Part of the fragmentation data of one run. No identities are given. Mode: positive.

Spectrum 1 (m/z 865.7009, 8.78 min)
585.4254, 1
585.4766, 1
670.6714, 1
671.6273, 1
682.6427, 4
721.4786, 2
724.6522, 2
780.5408, 5
805.4769, 1
805.5834, 1
805.6057, 1
806.6368, 12
807.5861, 1
821.5359, 1
865.6972, 100

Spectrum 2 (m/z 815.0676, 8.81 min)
324.9076, 7
427.0122, 60
445.0218, 5
518.9334, 3
603.0284, 100
621.0388, 99
797.0593, 65
815.0717, 35

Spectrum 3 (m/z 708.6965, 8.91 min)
59.0641, 17
263.2368, 1
264.2630, 1
409.3309, 2
411.3454, 7
435.3472, 7
437.3586, 1
463.3758, 1
547.4713, 1
575.5027, 7
593.5396, 1
603.5345, 1
632.6335, 4
650.6350, 1
706.4263, 1
708.6945, 100

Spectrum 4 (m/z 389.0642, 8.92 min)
116.9686, 37
134.9788, 4
195.0363, 100
371.0549, 17
389.0665, 6

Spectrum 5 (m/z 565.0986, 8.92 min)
116.9678, 5
195.0355, 33
268.9492, 6
310.9975, 5
329.0059, 16
371.0545, 100

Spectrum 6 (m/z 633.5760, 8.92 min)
252.2675, 12
253.2732, 6
264.2687, 100
265.2723, 72
282.2790, 15
283.2805, 12
603.6223, 10
614.6136, 4
615.6254, 24

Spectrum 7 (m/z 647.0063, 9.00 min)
264.2690, 4
266.2853, 9
278.2844, 100
296.2946, 14
616.6426, 4
628.6393, 15

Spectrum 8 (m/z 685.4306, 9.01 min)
278.2860, 29
296.2872, 4
296.3029, 6
317.2087, 13
341.0195, 7
430.0921, 14
685.4291, 100

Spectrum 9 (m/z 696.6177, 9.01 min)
189.1629, 4
229.1996, 3
287.2746, 3
293.2099, 11
299.2788, 6
311.2244, 10
369.3506, 69
397.3268, 7
397.3479, 9
423.3447, 8
425.3633, 6
437.3647, 9
509.4594, 6
549.4834, 8
563.4858, 3
577.5206, 6
581.5394, 41
660.6794, 7
679.5688, 9
686.6375, 59
686.6713, 9
696.6125, 100

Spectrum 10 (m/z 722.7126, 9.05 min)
59.0643, 11
263.2340, 1
369.3508, 3
398.2761, 1
423.3431, 3
425.3614, 9
437.3717, 1
449.3651, 5
451.3792, 1
463.3714, 1
463.3832, 4
477.3992, 2
547.4719, 2
561.4872, 2
575.5039, 5
575.5391, 1
589.5107, 1
646.6482, 4
674.6309, 3
705.4983, 2
705.6337, 1
722.7136, 100

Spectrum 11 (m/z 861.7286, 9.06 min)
195.0346, 3
547.4734, 2
548.4759, 2
561.4531, 4
562.4548, 6
563.4660, 9
564.4700, 18
566.4821, 2
573.4902, 3
574.4911, 6
575.5028, 5
576.5045, 10
587.4670, 7
588.4725, 11
589.4849, 3
590.4867, 6
601.5213, 2
602.5172, 4
616.4951, 2
826.6959, 3
844.7087, 10
861.7346, 100

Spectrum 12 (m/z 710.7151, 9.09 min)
59.0659, 18
183.1782, 18
323.7875, 18
411.3531, 30
439.3661, 24
439.3836, 10
465.3891, 99
467.4172, 29
493.4346, 22
521.4445, 38
521.4628, 34
670.6680, 34
692.6866, 17
710.7216, 100

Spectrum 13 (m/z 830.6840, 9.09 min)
119.0895, 3
161.1304, 4
184.0746, 60
471.0650, 15
519.4360, 100
521.4528, 29
547.4634, 23
547.4766, 11
571.4942, 5
573.4855, 15
599.5001, 20
601.5199, 48
647.5109, 10
723.3410, 15
753.3951, 4
770.4455, 7
771.4979, 39
813.4946, 12
813.6548, 17
813.6948, 9

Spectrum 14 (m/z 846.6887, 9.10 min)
116.9632, 1
184.0742, 7
195.0369, 23
473.3324, 3
519.4311, 3
547.4771, 3
549.4775, 4
633.9069, 1
744.6221, 17
786.4134, 5
786.6191, 2
786.6648, 4
787.4219, 16
788.5985, 5
788.6421, 5
828.7201, 4
829.7751, 1
846.6964, 100

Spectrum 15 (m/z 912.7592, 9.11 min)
184.0737, 1
261.2247, 1
279.2334, 2
575.4999, 2
577.5129, 2
599.5011, 23
601.5130, 3
613.4808, 5
615.4971, 30
617.5150, 10
718.6727, 1
835.5470, 2
852.6058, 2
877.7194, 5
877.7561, 2
895.7402, 8
895.7681, 3
912.7559, 100

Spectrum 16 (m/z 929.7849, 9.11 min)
59.0648, 2
615.4979, 1
632.4857, 2
649.5212, 2
735.5644, 13
798.6544, 1
818.5286, 1
832.5344, 1
851.5229, 1
864.5987, 1
869.5250, 1
870.6255, 1
894.6595, 2
926.8005, 1
926.8370, 2
929.7816, 100

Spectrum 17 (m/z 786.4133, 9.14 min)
184.0736, 6
208.0050, 1
489.3887, 2
491.4094, 4
597.4858, 2
769.6393, 3
784.0084, 1
786.4119, 100

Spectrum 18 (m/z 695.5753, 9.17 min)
309.2451, 7
327.2480, 14
369.3528, 15
580.5374, 100

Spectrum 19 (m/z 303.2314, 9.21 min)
91.0582, 11
131.0871, 4
133.0991, 14
145.1015, 28
183.1206, 11
197.1401, 22
285.2254, 33
303.2345, 100

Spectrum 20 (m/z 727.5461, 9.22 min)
342.0372, 3
711.5482, 5
711.5714, 21
727.5378, 100

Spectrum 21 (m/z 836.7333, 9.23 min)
184.0721, 32
491.4022, 47
515.4070, 32
517.4249, 16
523.4749, 22
537.4485, 98
539.4009, 24
549.4827, 100
563.4684, 81
565.4191, 17
565.4818, 24
573.4839, 17
577.5205, 17
591.4954, 71
597.4872, 83
599.4998, 45
623.5012, 17
625.5569, 23
647.5082, 23
653.6091, 15
819.6917, 41
819.7371, 17

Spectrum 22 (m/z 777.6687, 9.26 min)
59.0638, 100
59.0732, 49
447.2010, 83
717.4588, 53
741.6061, 54

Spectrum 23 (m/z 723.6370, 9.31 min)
59.0626, 2
59.0679, 6
59.0772, 1
309.0434, 5
495.2619, 10
579.5332, 3
591.3911, 4
607.4042, 3
663.4479, 32
723.6401, 100

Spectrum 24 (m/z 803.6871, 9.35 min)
59.0640, 7
179.0029, 2
193.0193, 3
221.0483, 11
237.0352, 2
237.0462, 2
473.3279, 12
491.3433, 2
620.4706, 2
701.5667, 2
713.5912, 3
725.5977, 4
725.6221, 2
743.4517, 3
743.6186, 40
744.4707, 2
761.6367, 2
767.6198, 3
785.5737, 3
785.6716, 23
785.7524, 2
803.6807, 100

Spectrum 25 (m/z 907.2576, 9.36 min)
148.0637, 1
207.0285, 1
221.0840, 2
281.0503, 1
296.1075, 1
341.0179, 4
355.0678, 7
356.0680, 6
415.0497, 1
429.0872, 11
430.0862, 3
430.1042, 6
504.1079, 2
874.2165, 1
893.6628, 3
893.7172, 18
907.2603, 100

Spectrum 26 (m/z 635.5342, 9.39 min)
267.1902, 13
383.3085, 3
439.9951, 1
635.5364, 100

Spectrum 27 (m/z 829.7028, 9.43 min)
59.0633, 6
184.0728, 7
184.0984, 1
371.1517, 1
493.4057, 1
508.4349, 1
510.4519, 1
537.4888, 1
547.4618, 1
548.4689, 2
573.4800, 1
635.4949, 1
744.4590, 1
770.4698, 3
811.5076, 2
811.6181, 1
811.7226, 1
812.6384, 2
827.0928, 4
829.7028, 100

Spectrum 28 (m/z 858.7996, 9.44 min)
195.0356, 13
547.4712, 100
549.4865, 32
573.4864, 4
575.5023, 17
599.5079, 5
613.4821, 4
823.6802, 4
841.6881, 24

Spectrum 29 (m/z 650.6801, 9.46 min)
264.2666, 1
268.2991, 18
282.3128, 11
286.3153, 9
296.3292, 7
300.3228, 4
368.3807, 5
382.3993, 3
632.6489, 17
632.6737, 15
632.6981, 15
650.6760, 100

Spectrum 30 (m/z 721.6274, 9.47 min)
59.0643, 15
451.2202, 57
579.5441, 6
580.5438, 24
721.6284, 100

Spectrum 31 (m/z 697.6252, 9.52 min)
59.0631, 33
217.0229, 9
580.5304, 57
582.5359, 100
697.6229, 63

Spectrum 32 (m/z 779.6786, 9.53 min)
59.0648, 2
193.0172, 3
209.0159, 4
221.0485, 11
222.0510, 8
237.0442, 3
462.2974, 5
473.3319, 10
474.3299, 21
491.3380, 6
492.3451, 4
714.5665, 6
726.6044, 7
732.5875, 3
743.4636, 3
743.6191, 5
744.6226, 81
761.6580, 5
762.6340, 6
762.6802, 3
779.6677, 100

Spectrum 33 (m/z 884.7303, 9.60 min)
523.4789, 16
549.4775, 14
563.4747, 5
565.4822, 5
573.4840, 100
575.5004, 91
577.5243, 44
589.4814, 8
597.4792, 10
597.4982, 5
599.4958, 31
601.5338, 16
606.5745, 14
611.4642, 5
613.4803, 13
625.5175, 5
625.5298, 9
824.5038, 16
834.6479, 6
849.6927, 13
866.7638, 6
867.7009, 60

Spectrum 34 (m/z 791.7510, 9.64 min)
491.4087, 35
492.4128, 55
493.4228, 65
494.4285, 100
495.4410, 41
496.4437, 71
517.4260, 40
518.4280, 82
519.4412, 17
520.4450, 37
522.4573, 15
545.4540, 35
546.4590, 83
547.4725, 15
548.4742, 27
573.4847, 25
574.4888, 73
575.5038, 22
576.5056, 66
602.5187, 49
756.6568, 18
774.6674, 53

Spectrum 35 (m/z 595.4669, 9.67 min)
93.0715, 3
143.0843, 2
281.0496, 5
401.1938, 66
595.4722, 100

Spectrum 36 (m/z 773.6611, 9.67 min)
125.0008, 2
184.0729, 6
261.2210, 6
289.2566, 2
495.4408, 14
495.4880, 4
517.4232, 2
517.4393, 2
545.4523, 13
573.4866, 1
629.5294, 2
755.6431, 6
755.6602, 1
773.6608, 100

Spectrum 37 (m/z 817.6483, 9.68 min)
261.2215, 8
517.4254, 18
518.4277, 24
519.4398, 73
520.4429, 100
521.4546, 39
522.4597, 59
543.4405, 7
544.4445, 16
545.4549, 20
546.4581, 33
547.4706, 8
548.4736, 12
571.4712, 16
572.4734, 29
573.4869, 13
574.4908, 20
599.5016, 34
600.5059, 80
602.5234, 11
782.6712, 12
800.6826, 64

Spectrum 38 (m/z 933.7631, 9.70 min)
59.0652, 6
822.6561, 1
848.6810, 22
873.4153, 1
873.5925, 1
930.7792, 2
933.7623, 100

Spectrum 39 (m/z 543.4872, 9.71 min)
119.0868, 10
121.1022, 3
133.0986, 5
159.1160, 6
226.0060, 4
243.2125, 11
245.2268, 11
317.2377, 30
508.3440, 16
526.3511, 11
543.4862, 100

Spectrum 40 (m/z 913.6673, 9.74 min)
599.5032, 3
600.5039, 6
601.5175, 48
602.5200, 95
614.4803, 3
896.7366, 28
913.6625, 100

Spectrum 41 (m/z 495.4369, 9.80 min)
59.0693, 3
195.0340, 15
259.0638, 44
495.4381, 100

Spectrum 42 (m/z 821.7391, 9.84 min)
519.4364, 5
520.4415, 4
521.4502, 17
522.4553, 11
523.4607, 13
524.4661, 8
547.4686, 9
548.4710, 8
549.4758, 13
550.4800, 10
573.4860, 5
574.4883, 4
575.4933, 10
576.4959, 9
577.5074, 3
578.5045, 3
601.5207, 3
602.5231, 2
603.5266, 5
604.5295, 4
804.7059, 5
821.7302, 100

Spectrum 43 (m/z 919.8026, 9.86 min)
293.2264, 3
311.2354, 4
311.2561, 5
312.2486, 5
572.4730, 4
573.4854, 62
574.4893, 100
597.4851, 11
598.4898, 24
599.5025, 7
600.5037, 15
620.4759, 4
621.4857, 10
622.4885, 25
623.4995, 7
624.5032, 15
646.4909, 8
647.4998, 12
648.5016, 29
884.7213, 3
902.7269, 40
916.8391, 6

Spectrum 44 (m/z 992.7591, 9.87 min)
217.0157, 4
797.6642, 12
798.5873, 11
798.6655, 100
874.6916, 7
923.7007, 16
992.7692, 35

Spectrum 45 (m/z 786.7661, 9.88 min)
184.0731, 100
264.2716, 17
502.4911, 4
504.5150, 6
516.5093, 8
530.5388, 3
784.1160, 6
786.7688, 98

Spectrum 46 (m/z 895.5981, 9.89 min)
261.2195, 6
337.2739, 7
338.2743, 4
547.4708, 6
548.4722, 6
573.4855, 11
574.4913, 14
595.4690, 19
596.4718, 30
597.4846, 62
598.4891, 98
599.5010, 60
600.5041, 100
601.5171, 15
602.5211, 23
623.5027, 5
624.5045, 10
650.5216, 5
860.7205, 10
877.7260, 14
878.7278, 98
892.9186, 8

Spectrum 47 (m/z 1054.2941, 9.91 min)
184.0731, 7
185.0770, 3
186.0812, 2
207.0380, 1
221.0854, 7
281.0510, 5
295.1038, 4
341.0208, 1
341.0354, 1
355.0697, 13
369.1166, 1
415.0347, 2
429.0882, 8
429.1122, 2
460.9498, 2
503.0993, 2
577.1361, 2
860.0291, 5
973.7093, 1
973.7577, 6
1050.5522, 1
1054.2959, 100

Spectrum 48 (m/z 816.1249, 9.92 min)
184.0787, 23
233.9842, 5
427.0134, 33
428.0076, 25
428.0252, 30
531.5271, 11
532.5292, 4
603.0277, 62
604.0207, 76
604.0358, 12
604.0488, 8
621.0308, 28
621.0547, 18
622.0407, 100
798.0399, 4
798.0613, 60
798.0987, 17

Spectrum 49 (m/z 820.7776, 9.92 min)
519.4378, 14
520.4415, 31
521.4515, 57
522.4576, 82
523.4622, 95
524.4715, 50
525.4766, 51
545.4568, 19
546.4576, 72
547.4604, 100
548.4734, 38
549.4763, 50
551.4924, 13
573.4852, 15
574.4882, 64
575.4918, 94
576.5070, 27
577.5071, 40
602.5179, 21
603.5221, 33
785.6915, 15
803.7015, 46

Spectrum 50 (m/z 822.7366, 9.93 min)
319.2574, 3
522.4612, 8
523.4586, 6
523.4867, 3
524.4726, 12
525.4695, 13
526.4863, 5
546.4608, 6
547.4636, 7
548.4626, 7
549.4695, 16
550.4979, 3
551.4743, 3
574.4849, 6
575.4953, 10
576.4912, 7
577.5026, 13
602.5231, 4
606.5637, 2
745.6136, 3
805.7087, 5
822.7354, 100

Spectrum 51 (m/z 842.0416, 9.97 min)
184.0823, 8
237.2407, 11
261.2149, 9
262.2489, 5
263.2600, 5
264.2761, 15
351.8735, 8
525.4714, 13
559.5579, 14
560.5618, 17
560.5883, 3
571.4871, 7
585.4615, 7
599.5149, 7
629.0094, 7
629.9837, 100
648.0289, 14
824.0254, 30
827.7197, 29
839.1661, 37

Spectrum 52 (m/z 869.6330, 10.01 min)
285.2431, 6
311.2376, 5
312.2376, 5
314.2776, 6
523.4698, 86
524.4756, 100
548.4686, 6
550.4870, 5
552.4999, 7
571.4669, 6
573.4893, 23
575.4926, 5
575.5126, 9
595.4703, 17
596.4794, 40
597.4805, 17
599.5071, 13
623.5087, 14
624.5075, 39
852.7117, 23
852.7543, 10
853.7406, 6

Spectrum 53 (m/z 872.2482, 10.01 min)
261.2215, 6
262.2238, 3
263.2373, 3
571.4708, 10
572.4744, 19
573.4877, 51
574.4906, 100
575.5022, 41
576.5059, 79
597.4861, 28
598.4904, 70
599.5024, 21
600.5055, 47
601.5185, 3
602.5204, 8
836.7188, 10
854.7295, 70
869.0052, 3

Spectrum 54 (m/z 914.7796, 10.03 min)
577.5132, 3
601.5120, 3
603.5337, 88
605.5468, 4
615.4984, 5
621.4815, 4
897.7542, 15
901.7241, 23
914.7740, 100

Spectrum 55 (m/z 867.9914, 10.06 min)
313.2719, 32
327.2819, 20
523.4504, 13
549.4924, 47
550.4698, 34
552.5138, 26
553.5089, 52
577.5260, 35
578.5176, 99
579.5346, 53
579.5549, 18
580.5330, 93
585.4835, 84
597.4763, 45
597.4953, 62
599.4951, 49
599.5170, 40
673.9568, 28
850.7923, 32
853.7220, 100
865.0251, 16

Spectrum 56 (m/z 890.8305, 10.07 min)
262.2553, 6
264.2714, 5
549.4807, 5
575.5042, 28
577.5179, 19
588.5064, 4
589.5031, 5
591.5089, 10
603.5320, 100
608.5931, 7
610.5947, 7
612.6116, 6
872.8474, 6
873.7597, 7
887.9212, 4
890.8325, 87

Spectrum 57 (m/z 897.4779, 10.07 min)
261.2201, 7
263.2388, 6
337.2746, 5
339.2888, 5
523.4479, 3
573.4902, 4
575.5057, 7
597.4849, 78
598.4907, 21
599.5021, 100
600.5035, 36
601.5174, 92
602.5200, 36
603.5349, 4
623.5025, 4
625.5193, 5
861.7337, 7
862.7346, 3
879.7448, 49
880.7466, 36

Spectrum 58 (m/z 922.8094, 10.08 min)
311.2367, 6
312.2407, 5
313.2741, 4
337.2757, 3
575.5027, 37
576.5067, 100
577.5095, 84
597.4874, 5
599.5026, 23
600.5072, 3
601.5151, 7
623.4998, 13
624.5059, 20
625.5153, 60
627.5325, 8
647.5024, 6
648.5048, 23
649.5101, 31
651.5269, 6
887.7391, 5
905.7529, 59
919.8496, 7

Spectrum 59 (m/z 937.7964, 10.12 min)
59.0649, 5
849.9771, 2
852.7101, 60
934.7850, 3
937.7885, 100

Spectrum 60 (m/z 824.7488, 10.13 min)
522.4797, 4
523.4550, 7
524.4679, 10
524.4934, 4
525.4762, 11
526.4796, 16
527.4783, 7
527.4955, 2
548.4730, 5
549.4790, 15
550.4832, 18
551.4906, 15
552.4898, 4
553.4953, 4
554.5080, 2
576.5059, 6
577.5076, 8
578.5131, 11
579.5126, 11
635.5804, 2
822.1248, 2
824.7503, 100

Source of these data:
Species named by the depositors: Homo sapiens/Rattus norvegicus
Method: QTOF positive mode
Title: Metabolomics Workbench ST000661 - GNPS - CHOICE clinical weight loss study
